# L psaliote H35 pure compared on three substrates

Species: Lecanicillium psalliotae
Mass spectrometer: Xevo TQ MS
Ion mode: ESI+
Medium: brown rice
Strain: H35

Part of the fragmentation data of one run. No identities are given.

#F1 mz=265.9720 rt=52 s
M/Z	rel_int
136.0573	14
176.1111	11
196.0213	26
206.0053	52
224.0130	100
225.0181	40
232.0202	74
233.9965	28
250.0273	42
250.0422	13

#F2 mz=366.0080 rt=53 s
M/Z	rel_int
99.0384	16
144.9947	22
224.0131	31
232.9803	29
267.1963	34
277.9757	45
301.1584	16
304.0381	17
327.0819	100
328.0960	44

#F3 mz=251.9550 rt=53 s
M/Z	rel_int
140.9576	36
161.9602	22
192.9847	54
197.0366	36
204.9523	51
211.0538	22
212.9986	22
213.0272	22
222.9595	27
234.0004	100

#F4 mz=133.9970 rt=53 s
M/Z	rel_int
96.9620	100
105.0734	8
108.0574	8
114.9721	15
116.0462	18
116.0555	13
117.0567	8
119.0336	10
120.0293	16
128.9466	14

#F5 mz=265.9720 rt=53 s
M/Z	rel_int
136.0626	66
141.9990	23
161.9179	29
206.0029	37
222.9561	26
224.0138	100
232.0044	31
232.0154	95
250.0282	36
252.0053	31

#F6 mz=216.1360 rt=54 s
M/Z	rel_int
76.0781	35
116.1069	100
130.9963	11
133.9259	31
142.9070	27
156.9216	17
160.1420	10
161.1388	16
201.0421	16
201.0704	13

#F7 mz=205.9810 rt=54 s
M/Z	rel_int
84.9573	29
115.9984	32
132.0438	26
138.9628	46
164.9741	25
164.9885	29
166.9593	100
168.9460	64
169.0443	39
188.0316	83

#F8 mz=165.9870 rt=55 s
M/Z	rel_int
70.9648	10
83.9305	13
96.9619	61
96.9818	42
124.9553	30
128.9520	33
148.0389	100
149.0416	11
150.0521	9
150.0621	9

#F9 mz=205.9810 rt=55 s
M/Z	rel_int
120.9492	21
132.0452	13
159.0920	14
165.0209	11
165.0647	21
166.9006	15
166.9610	100
166.9959	11
167.0308	13
168.9544	12

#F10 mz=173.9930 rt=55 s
M/Z	rel_int
54.0297	15
88.9781	9
106.9919	38
107.0817	11
116.9768	100
118.0675	9
130.0647	25
146.0612	77
146.0720	21
158.0013	29

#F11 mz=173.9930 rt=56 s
M/Z	rel_int
78.9974	15
106.9939	36
116.9772	100
117.9823	12
130.0668	21
130.0834	13
146.0612	69
147.0709	7
157.9996	21
158.0102	14

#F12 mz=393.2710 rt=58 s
M/Z	rel_int
155.8614	100
192.1384	50
229.0834	52
239.0777	53
295.8717	42
312.9268	95
319.1669	42
334.1494	38
351.1989	45
375.3238	62

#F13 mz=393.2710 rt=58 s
M/Z	rel_int
204.9546	40
263.9347	37
277.0096	73
277.8826	36
312.0195	35
337.0333	81
337.0537	34
338.9313	100
350.0615	35
377.0982	70

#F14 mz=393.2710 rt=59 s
M/Z	rel_int
189.9169	40
272.8954	77
276.8753	44
305.0055	38
310.8833	39
311.1666	39
316.8898	49
338.9303	100
354.2180	50
393.2664	63

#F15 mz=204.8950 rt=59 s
M/Z	rel_int
134.0955	31
138.9635	100
145.0004	54
160.0351	33
162.9986	43
164.9756	37
166.9569	94
184.9735	33
187.0147	33
188.0309	43

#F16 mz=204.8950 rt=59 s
M/Z	rel_int
84.9615	19
106.9937	26
122.9654	45
146.9676	62
163.0045	21
164.9731	23
166.9591	100
184.9716	26
187.0158	25
188.0358	51

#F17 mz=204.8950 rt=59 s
M/Z	rel_int
138.9608	57
143.0407	32
146.9687	54
163.0034	35
164.9028	64
164.9706	52
166.9594	100
186.0770	33
187.0177	32
189.1082	31

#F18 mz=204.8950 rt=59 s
M/Z	rel_int
116.9742	47
138.9629	61
145.1073	38
146.9722	37
147.0113	35
160.9887	36
162.9988	45
164.9788	93
166.9634	100
188.0366	91

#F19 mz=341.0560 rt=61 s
M/Z	rel_int
181.0022	37
215.0654	64
231.8608	42
231.9046	41
241.9446	100
301.0791	94
302.0856	39
323.1477	59
325.1833	39
326.9878	39

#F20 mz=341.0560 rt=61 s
M/Z	rel_int
206.8837	73
244.9606	88
251.8698	40
253.1560	61
254.9387	36
280.9254	45
301.0583	37
301.0800	100
303.1607	87
307.1421	48

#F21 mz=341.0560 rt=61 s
M/Z	rel_int
167.0860	41
199.8967	27
228.0816	25
258.0624	24
259.8596	25
262.0679	36
276.9792	91
280.9791	47
299.1696	40
301.0667	100

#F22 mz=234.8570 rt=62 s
M/Z	rel_int
73.0688	13
107.1091	13
134.9034	15
145.0115	20
150.9661	20
166.9586	10
177.1355	12
192.9762	18
194.9533	100
197.9347	10

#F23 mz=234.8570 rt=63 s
M/Z	rel_int
145.0188	11
150.9636	14
166.9550	12
168.9713	7
176.9578	15
192.9655	8
192.9782	16
193.0530	11
194.9552	100
197.0315	11

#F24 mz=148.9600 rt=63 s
M/Z	rel_int
78.9976	34
88.9814	48
90.9887	8
102.0132	10
105.0334	14
121.0304	12
122.0613	9
130.0064	100
131.0059	11
141.8502	15

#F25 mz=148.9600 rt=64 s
M/Z	rel_int
78.9999	65
81.0423	9
81.0657	7
86.0188	37
88.9812	50
102.0116	13
105.0350	16
108.0356	9
130.0081	100
131.0155	13

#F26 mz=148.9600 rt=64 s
M/Z	rel_int
78.9973	9
86.0185	26
88.9830	55
89.0697	5
105.0311	19
106.9882	5
121.0267	11
122.0587	5
130.0086	100
134.0600	5

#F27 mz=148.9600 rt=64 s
M/Z	rel_int
78.9971	39
86.0174	47
88.9817	48
102.0130	8
105.0367	5
109.0319	4
110.0278	3
121.0306	13
130.0081	100

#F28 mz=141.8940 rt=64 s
M/Z	rel_int
60.9872	27
102.0138	100
120.0164	3
120.0286	11

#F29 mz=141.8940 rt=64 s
M/Z	rel_int
60.9832	4
60.9883	11
102.0131	100
103.0134	3
120.0181	3

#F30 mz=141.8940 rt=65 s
M/Z	rel_int
60.9885	10
78.9976	3
102.0141	100
103.9570	6
120.0207	5
120.0304	3

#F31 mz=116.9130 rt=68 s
M/Z	rel_int
75.9511	100
102.0144	85
115.0535	29

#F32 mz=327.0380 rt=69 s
M/Z	rel_int
152.0585	11
172.8602	100
202.9513	18
212.9137	13
229.9230	11
233.0424	19
241.0532	13
271.1484	18
280.9807	11
292.9246	16

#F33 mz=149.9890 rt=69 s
M/Z	rel_int
67.0552	43
81.0374	33
88.9824	52
93.0326	28
94.0629	68
106.0358	41
106.0634	57
111.9867	28
121.0251	44
122.0326	100

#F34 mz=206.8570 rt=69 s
M/Z	rel_int
121.1332	37
138.9654	87
166.0207	29
166.9584	100
169.0184	40
184.9704	23
188.0366	30
189.0476	32
190.9932	24
191.1013	33

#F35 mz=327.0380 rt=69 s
M/Z	rel_int
172.8591	100
202.8717	72
215.0530	29
225.0314	32
229.1032	35
246.8562	45
266.9215	50
292.9583	32
292.9787	43
312.1766	83

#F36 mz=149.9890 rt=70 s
M/Z	rel_int
81.0335	11
93.0315	30
94.0618	19
105.0356	22
108.0462	12
111.0527	15
111.9667	10
121.0299	100
122.0593	32
131.0187	13

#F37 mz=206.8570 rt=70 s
M/Z	rel_int
98.9554	49
102.9806	58
138.9637	100
146.9605	45
146.9703	72
148.9525	65
162.9899	66
166.9571	97
166.9678	56
169.0423	64

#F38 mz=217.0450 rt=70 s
M/Z	rel_int
77.0401	69
93.0688	50
116.1055	71
152.0845	100
174.9758	63
179.9962	46
181.0423	55
183.9317	72
198.0566	54
201.0529	56

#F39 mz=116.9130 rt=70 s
M/Z	rel_int
60.9856	14
61.0141	18
102.0132	100

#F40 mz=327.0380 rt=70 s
M/Z	rel_int
172.8617	38
202.8698	72
246.8633	76
247.9816	43
263.0839	31
270.9799	29
271.1498	28
273.1377	28
291.9553	75
312.1769	100

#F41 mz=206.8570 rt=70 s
M/Z	rel_int
120.9481	18
138.9635	61
147.1122	20
164.9764	44
166.9606	100
167.0291	20
174.9883	23
188.0314	24
189.0381	52
192.0968	27

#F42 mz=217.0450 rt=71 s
M/Z	rel_int
76.0781	17
78.0375	18
116.1106	25
142.9063	24
155.0314	18
160.0847	16
181.0643	16
183.9326	38
201.0565	100
202.0274	16

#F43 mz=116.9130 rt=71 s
M/Z	rel_int
58.0659	11
59.0683	12
60.9867	25
102.0137	100
102.1008	15

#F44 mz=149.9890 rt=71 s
M/Z	rel_int
79.0011	62
93.0346	25
94.9636	37
103.0619	33
105.0318	30
106.0304	43
109.0272	29
121.0263	70
125.0632	100
134.0027	25

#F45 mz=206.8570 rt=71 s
M/Z	rel_int
81.0684	35
116.9603	34
138.9644	100
160.0403	50
161.1132	38
164.9760	62
165.9825	43
166.9573	75
170.0077	43
188.0339	84

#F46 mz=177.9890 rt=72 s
M/Z	rel_int
80.9698	23
95.9762	29
98.9613	100
107.8983	36
119.0543	25
137.9649	39
139.9922	43
146.1675	26
150.0560	96
160.0376	43

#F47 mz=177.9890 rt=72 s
M/Z	rel_int
95.9716	15
96.9386	13
98.9633	52
109.9744	8
116.9719	9
137.9670	16
137.9796	9
139.9915	23
150.0543	100
160.0389	8

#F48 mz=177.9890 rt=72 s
M/Z	rel_int
93.9753	18
95.9748	17
96.9590	28
98.9650	17
137.9856	16
139.9909	16
150.0555	100
151.0624	17
159.0545	13
160.0457	13

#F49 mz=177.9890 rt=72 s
M/Z	rel_int
96.9626	20
98.9617	61
107.9934	12
136.0261	20
138.9681	23
139.9671	37
139.9881	25
150.0535	100
159.0095	21
162.0219	12

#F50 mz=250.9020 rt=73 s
M/Z	rel_int
147.0618	15
160.9600	36
160.9904	18
176.9528	19
190.9006	19
192.9818	25
193.0044	21
204.9532	100
212.0410	16
222.9560	20

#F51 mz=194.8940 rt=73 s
M/Z	rel_int
72.9867	32
78.9911	19
106.9922	57
116.9779	100
138.9639	9
157.9937	11
158.0042	50
176.9528	11
176.9716	11
183.0703	17

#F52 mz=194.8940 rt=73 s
M/Z	rel_int
72.9374	5
106.9932	18
113.0170	5
113.9642	18
116.9769	100
152.9723	5
154.9946	4
155.0299	7
158.0004	23
166.1000	10

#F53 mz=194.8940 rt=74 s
M/Z	rel_int
81.0708	24
106.9932	77
116.9760	100
154.9884	15
155.0278	13
156.0325	13
157.9937	20
158.0042	84
159.0126	13
179.9915	18

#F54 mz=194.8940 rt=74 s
M/Z	rel_int
106.9903	20
107.0523	7
116.9756	100
138.9646	15
153.0080	9
154.9845	9
158.0025	34
173.0050	10
176.9554	12
178.0627	6

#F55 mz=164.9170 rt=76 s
M/Z	rel_int
83.9276	10
95.0580	15
104.9943	12
105.9801	15
113.9734	13
122.9762	14
137.0916	39
147.0484	11
149.0267	32
150.0569	100

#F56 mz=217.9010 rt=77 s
M/Z	rel_int
131.0338	35
139.0350	35
141.0060	61
153.0110	42
165.9205	85
175.0431	48
178.9600	100
183.9297	36
200.0406	36
201.0478	95

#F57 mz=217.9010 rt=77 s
M/Z	rel_int
134.9651	22
134.9748	22
146.9679	23
147.9980	24
163.0096	32
178.9595	100
183.9357	26
201.0445	25
204.0382	23
204.0556	31

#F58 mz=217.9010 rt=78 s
M/Z	rel_int
95.9753	38
105.0093	34
134.9669	69
150.0278	31
163.0013	33
178.9571	100
179.1352	29
189.0192	43
199.0103	94
204.0333	42

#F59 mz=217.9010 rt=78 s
M/Z	rel_int
95.9716	22
141.0079	36
153.0737	15
155.0242	15
160.0389	25
163.0009	19
176.0572	17
178.9573	100
184.0188	15
201.0372	24

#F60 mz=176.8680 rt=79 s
M/Z	rel_int
72.9876	21
78.9946	19
88.9814	17
106.9896	56
106.9973	15
109.9808	16
116.9767	100
117.9837	29
133.0092	11
158.0030	29

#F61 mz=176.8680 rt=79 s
M/Z	rel_int
78.9969	21
81.0369	11
88.9787	7
106.9929	66
116.9765	100
137.9638	8
143.0350	15
158.0035	56
159.0102	8
160.0383	23

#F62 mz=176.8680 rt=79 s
M/Z	rel_int
72.9864	9
78.9979	11
88.9807	13
96.9615	11
98.9600	9
106.9932	37
116.9766	100
137.9647	14
158.0001	15
160.0415	9

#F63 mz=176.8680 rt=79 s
M/Z	rel_int
60.9855	10
72.9878	27
78.9958	10
93.9780	8
98.9614	12
106.9920	71
114.0135	9
116.9761	100
132.0453	9
158.0000	46

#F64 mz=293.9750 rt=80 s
M/Z	rel_int
121.0087	53
133.9246	57
161.9229	82
175.0734	100
222.2545	41
231.0331	58
234.9308	70
248.9644	59
255.0753	52
278.9707	86

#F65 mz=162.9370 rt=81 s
M/Z	rel_int
59.0813	100
66.0543	31
67.0551	56
104.9921	82
137.1505	42
144.0479	36

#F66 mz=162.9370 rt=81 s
M/Z	rel_int
107.0566	58
118.0799	100
119.9816	37
124.0876	54
124.9602	61
137.0990	32
144.0386	30
144.0477	39
148.0520	34
149.0244	47

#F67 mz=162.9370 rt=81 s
M/Z	rel_int
82.9532	40
91.0545	61
103.0114	35
120.0556	69
124.9593	33
130.9980	46
145.0142	38
145.0251	37
148.1201	100
151.0663	35

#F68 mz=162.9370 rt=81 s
M/Z	rel_int
80.9537	100
83.9324	28
85.9444	31
102.9995	20
104.9862	24
123.0004	18
125.9641	23
136.0261	20
146.0027	56
149.0260	28

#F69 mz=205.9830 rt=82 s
M/Z	rel_int
116.9897	13
120.9905	15
138.9635	25
146.9646	13
146.9748	51
164.9814	100
166.9583	39
167.9605	16
188.0343	27
190.9957	40

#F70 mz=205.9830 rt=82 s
M/Z	rel_int
138.9533	12
138.9662	29
146.9680	40
164.9781	100
166.9584	32
168.9390	16
182.9765	15
182.9959	20
188.0357	48
190.9929	54

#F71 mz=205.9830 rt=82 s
M/Z	rel_int
97.9683	26
132.0431	19
136.9845	17
138.9640	35
146.9676	48
164.9810	100
166.9581	56
184.9664	18
188.0348	91
190.9937	40

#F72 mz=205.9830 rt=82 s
M/Z	rel_int
120.9908	24
132.0427	25
138.9627	38
146.9653	54
164.9787	100
166.9592	73
182.9888	35
184.9689	39
188.0358	56
190.9946	53

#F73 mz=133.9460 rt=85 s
M/Z	rel_int
55.0158	100
65.9445	53
81.0347	34
85.1182	43
93.8794	45
94.9692	48
95.9430	34
99.0378	37

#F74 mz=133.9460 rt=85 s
M/Z	rel_int
90.0466	33
94.9691	89
95.0831	100
96.9643	53
107.0468	30
107.0646	38
116.0466	67
121.9037	23
126.9616	19
128.9482	27

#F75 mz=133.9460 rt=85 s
M/Z	rel_int
61.0111	50
74.0082	100
83.9313	57
94.9478	20
94.9640	19
96.9580	79
96.9666	25
102.0114	34
105.0514	38
119.9796	34

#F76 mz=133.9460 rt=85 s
M/Z	rel_int
78.9522	27
91.0463	17
94.9633	16
96.9543	14
96.9623	100
105.0565	50
116.0285	21
118.0515	27
120.0810	20
128.9473	21

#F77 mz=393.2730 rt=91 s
M/Z	rel_int
68.9879	33
115.0431	48
124.0508	24
222.8901	26
236.0082	34
276.0063	100
304.0674	37
311.1572	56
338.9333	34
355.2576	27

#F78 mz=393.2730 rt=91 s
M/Z	rel_int
225.1174	14
231.0930	26
234.0748	20
311.1651	51
318.8828	14
338.9306	100
346.9440	20
349.1850	18
354.2111	23
354.9210	14

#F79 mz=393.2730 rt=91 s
M/Z	rel_int
149.0281	77
150.0285	64
217.0188	43
276.0033	45
290.1398	65
307.1399	48
308.1634	44
311.1732	90
338.9304	100
347.2234	47

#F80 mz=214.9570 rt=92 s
M/Z	rel_int
76.0774	33
106.9909	57
110.9507	33
116.1078	100
131.9330	86
173.0896	52
198.9827	63
199.0195	54
200.0086	35
203.1435	37

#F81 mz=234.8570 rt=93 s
M/Z	rel_int
120.9509	8
134.8938	15
138.9664	8
145.0958	13
150.9644	29
166.9579	20
180.1102	10
192.9733	22
193.9256	25
194.9548	100

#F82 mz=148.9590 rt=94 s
M/Z	rel_int
65.9405	6
70.9058	5
78.9989	39
86.0163	9
88.9797	43
92.0256	9
102.0138	9
121.0288	14
130.0088	100
132.0148	5

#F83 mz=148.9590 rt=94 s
M/Z	rel_int
78.9976	43
86.0116	12
86.0198	38
88.9812	44
88.9879	8
102.0153	7
122.0269	5
130.0091	100
130.0937	5
130.1128	6

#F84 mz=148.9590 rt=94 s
M/Z	rel_int
60.9856	6
78.9998	27
86.0174	12
88.9816	28
105.0290	5
107.0534	4
121.0261	15
122.0309	3
130.0087	100
131.0022	6

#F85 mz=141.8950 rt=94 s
M/Z	rel_int
60.9878	20
81.9439	3
100.9580	4
102.0147	100
120.0204	8
123.0329	3

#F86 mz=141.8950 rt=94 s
M/Z	rel_int
60.9877	22
100.9616	6
102.0141	100
103.0221	3
108.9303	4
120.0202	8

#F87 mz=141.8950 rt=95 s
M/Z	rel_int
60.9861	12
102.0140	100
120.0253	8
127.0562	4

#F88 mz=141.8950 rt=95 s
M/Z	rel_int
60.9887	15
100.9557	5
101.9562	5
102.0128	100
103.9478	7
104.0557	3
113.0262	4
117.0705	6
126.0359	5

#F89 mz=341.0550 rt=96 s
M/Z	rel_int
116.0649	57
185.8506	61
225.0529	62
229.2413	64
277.9915	63
283.0231	88
285.1302	72
286.1302	100
301.0808	92
303.1893	65

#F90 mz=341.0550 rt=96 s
M/Z	rel_int
178.8659	55
229.0452	48
241.9441	69
242.8749	60
259.9961	49
261.9203	100
297.1631	56
299.1068	50
301.0777	59
327.1857	62

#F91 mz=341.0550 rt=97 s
M/Z	rel_int
181.9648	47
223.9199	41
239.1578	34
240.8509	61
242.8808	48
250.9062	75
252.8740	100
255.1210	55
285.1686	43
323.0928	36

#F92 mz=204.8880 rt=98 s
M/Z	rel_int
132.0490	27
138.9657	51
140.9558	19
152.0081	22
164.9816	60
166.9589	100
169.0476	22
172.9948	25
184.9710	18
186.9528	18

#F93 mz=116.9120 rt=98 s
M/Z	rel_int
90.0379	16
90.0484	15
102.0125	100
102.1216	38

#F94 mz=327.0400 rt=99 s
M/Z	rel_int
172.8636	100
202.8731	21
238.8852	24
240.8985	29
246.8608	46
268.9744	37
280.9799	23
287.9634	28
312.2118	30
313.1534	24

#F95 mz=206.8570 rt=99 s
M/Z	rel_int
97.9673	14
125.0197	16
138.9639	53
146.0775	13
164.9783	18
166.9597	100
166.9803	11
169.0139	11
184.9690	18
189.0264	20

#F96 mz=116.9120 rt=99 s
M/Z	rel_int
61.0132	100
102.0137	57
115.0579	20

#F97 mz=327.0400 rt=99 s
M/Z	rel_int
71.0851	45
172.8540	53
202.8726	51
242.8369	42
244.8715	62
246.8574	67
271.1510	100
291.9677	57
312.1703	75
313.2846	47

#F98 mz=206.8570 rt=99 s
M/Z	rel_int
109.1014	54
116.9823	43
120.9520	26
138.9651	56
138.9748	31
166.9587	100
168.9987	40
169.0123	29
169.0474	46
189.0384	36

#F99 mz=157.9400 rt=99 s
M/Z	rel_int
78.9949	8
97.9674	6
106.0747	13
106.9889	12
106.9974	6
116.9715	100
131.0675	5
131.0831	6
133.1037	8
142.9035	6

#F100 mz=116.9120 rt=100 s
M/Z	rel_int
90.0379	29
102.0133	100
